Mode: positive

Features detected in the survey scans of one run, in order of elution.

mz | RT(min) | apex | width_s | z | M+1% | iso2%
599.493 | 15.91 | 8.9e1 | 10 | - | - | -
553.374 | 15.91 | 8.1e1 | 4 | - | - | -
542.539 | 15.91 | 6.5e1 | 14 | - | - | -
555.422 | 15.91 | 5.7e1 | 6 | - | - | -
365.273 | 15.91 | 5.7e1 | 19 | - | - | -
486.369 | 15.91 | 5.5e1 | 6 | - | - | -
619.416 | 15.91 | 5.4e1 | 4 | - | - | -
354.277 | 15.91 | 5.1e1 | 11 | - | - | -
704.659 | 15.91 | 4.8e1 | 11 | - | - | -
1118.341 | 15.91 | 3.8e1 | 4 | 1 | 87 | -
406.332 | 15.91 | 3.3e1 | 6 | - | - | -
662.623 | 15.91 | 9.2e1 | 3 | - | - | -
541.519 | 15.91 | 9.0e1 | 5 | - | - | -
491.409 | 15.91 | 8.9e1 | 13 | - | - | -
435.346 | 15.91 | 8.7e1 | 15 | - | - | -
421.334 | 15.91 | 7.3e1 | 24 | - | - | -
460.356 | 15.91 | 6.8e1 | 3 | - | - | -
655.548 | 15.91 | 5.8e1 | 6 | - | - | -
575.377 | 15.91 | 5.1e1 | 3 | - | - | -
351.262 | 15.91 | 3.8e1 | 5 | - | - | -
571.444 | 15.92 | 1.1e2 | 4 | - | - | -
490.415 | 15.92 | 1.0e2 | 22 | - | - | -
505.425 | 15.92 | 9.8e1 | 31 | - | - | -
443.322 | 15.92 | 7.4e1 | 3 | - | - | -
469.428 | 15.92 | 6.2e1 | 7 | - | - | -
217.098 | 15.92 | 5.1e1 | 5 | - | - | -
716.515 | 15.92 | 4.7e1 | 4 | - | - | -
393.304 | 15.92 | 4.5e1 | 12 | - | - | -
639.521 | 15.92 | 4.2e1 | 4 | - | - | -
142.988 | 15.92 | 3.9e1 | 17 | - | - | -
428.399 | 15.92 | 3.6e1 | 4 | - | - | -
702.663 | 15.92 | 3.5e1 | 4 | - | - | -
182.960 | 15.93 | 7.9e1 | 17 | - | - | -
698.589 | 15.93 | 6.7e1 | 4 | - | - | -
629.558 | 15.93 | 5.5e1 | 3 | - | - | -
795.508 | 15.93 | 3.2e1 | 5 | - | - | -
572.413 | 15.94 | 1.4e2 | 4 | - | - | -
465.387 | 15.94 | 1.1e2 | 11 | - | - | -
464.390 | 15.94 | 8.7e1 | 4 | - | - | -
473.340 | 15.94 | 7.1e1 | 4 | - | - | -
273.159 | 15.94 | 6.3e1 | 18 | - | - | -
474.383 | 15.94 | 5.6e1 | 4 | - | - | -
458.339 | 15.94 | 4.9e1 | 10 | - | - | -
591.527 | 15.95 | 1.4e2 | 11 | - | - | -
642.544 | 15.95 | 1.1e2 | 5 | - | - | -
621.580 | 15.95 | 9.9e1 | 5 | - | - | -
587.485 | 15.95 | 9.8e1 | 5 | - | - | -
545.457 | 15.95 | 8.5e1 | 11 | - | - | -
467.408 | 15.95 | 8.2e1 | 7 | - | - | -
489.392 | 15.95 | 7.7e1 | 6 | - | - | -
461.362 | 15.95 | 7.0e1 | 7 | - | - | -
371.271 | 15.95 | 6.9e1 | 7 | - | - | -
610.494 | 15.95 | 5.2e1 | 3 | - | - | -
407.320 | 15.95 | 4.9e1 | 11 | - | - | -
645.481 | 15.95 | 4.1e1 | 4 | - | - | -
589.513 | 15.96 | 1.3e2 | 13 | - | - | -
530.436 | 15.96 | 1.1e2 | 10 | - | - | -
487.363 | 15.96 | 9.8e1 | 2 | - | - | -
559.465 | 15.96 | 9.7e1 | 7 | - | - | -
527.408 | 15.96 | 9.2e1 | 11 | - | - | -
437.353 | 15.96 | 8.7e1 | 5 | - | - | -
678.639 | 15.96 | 7.2e1 | 6 | - | - | -
627.533 | 15.96 | 6.5e1 | 3 | - | - | -
692.667 | 15.96 | 5.7e1 | 4 | - | - | -
672.472 | 15.96 | 5.6e1 | 6 | - | - | -
419.312 | 15.96 | 5.4e1 | 9 | - | - | -
760.543 | 15.96 | 4.3e1 | 2 | - | - | -
744.551 | 15.96 | 4.2e1 | 4 | - | - | -
403.284 | 15.96 | 3.8e1 | 4 | - | - | -
708.442 | 15.96 | 3.3e1 | 4 | - | - | -
648.601 | 15.97 | 1.3e2 | 9 | - | - | -
676.628 | 15.97 | 8.8e1 | 5 | - | - | -
394.325 | 15.97 | 6.1e1 | 22 | - | - | -
616.413 | 15.97 | 6.0e1 | 4 | - | - | -
633.586 | 15.97 | 6.0e1 | 3 | - | - | -
703.511 | 15.97 | 5.8e1 | 6 | - | - | -
291.244 | 15.97 | 5.4e1 | 12 | - | - | -
471.335 | 15.97 | 4.8e1 | 5 | - | - | -
716.671 | 15.97 | 3.8e1 | 7 | - | - | -
658.588 | 15.97 | 8.6e1 | 18 | - | - | -
482.377 | 15.97 | 8.4e1 | 4 | - | - | -
453.382 | 15.97 | 8.1e1 | 3 | - | - | -
513.392 | 15.97 | 7.5e1 | 5 | - | - | -
651.622 | 15.97 | 5.4e1 | 3 | - | - | -
446.319 | 15.97 | 4.5e1 | 5 | - | - | -
567.536 | 15.98 | 1.4e2 | 30 | - | - | -
598.488 | 15.98 | 1.2e2 | 8 | - | - | -
497.459 | 15.98 | 1.2e2 | 8 | - | - | -
603.532 | 15.98 | 1.1e2 | 25 | - | - | -
441.351 | 15.98 | 1.1e2 | 11 | - | - | -
569.553 | 15.98 | 1.0e2 | 11 | - | - | -
555.538 | 15.98 | 8.9e1 | 12 | - | - | -
443.315 | 15.98 | 8.5e1 | 6 | - | - | -
668.575 | 15.98 | 7.1e1 | 8 | - | - | -
643.530 | 15.98 | 7.1e1 | 5 | - | - | -
397.317 | 15.98 | 6.7e1 | 5 | - | - | -
698.583 | 15.98 | 6.6e1 | 3 | - | - | -
658.601 | 15.98 | 6.3e1 | 6 | - | - | -
645.574 | 15.98 | 6.2e1 | 5 | - | - | -
415.282 | 15.98 | 6.0e1 | 5 | - | - | -
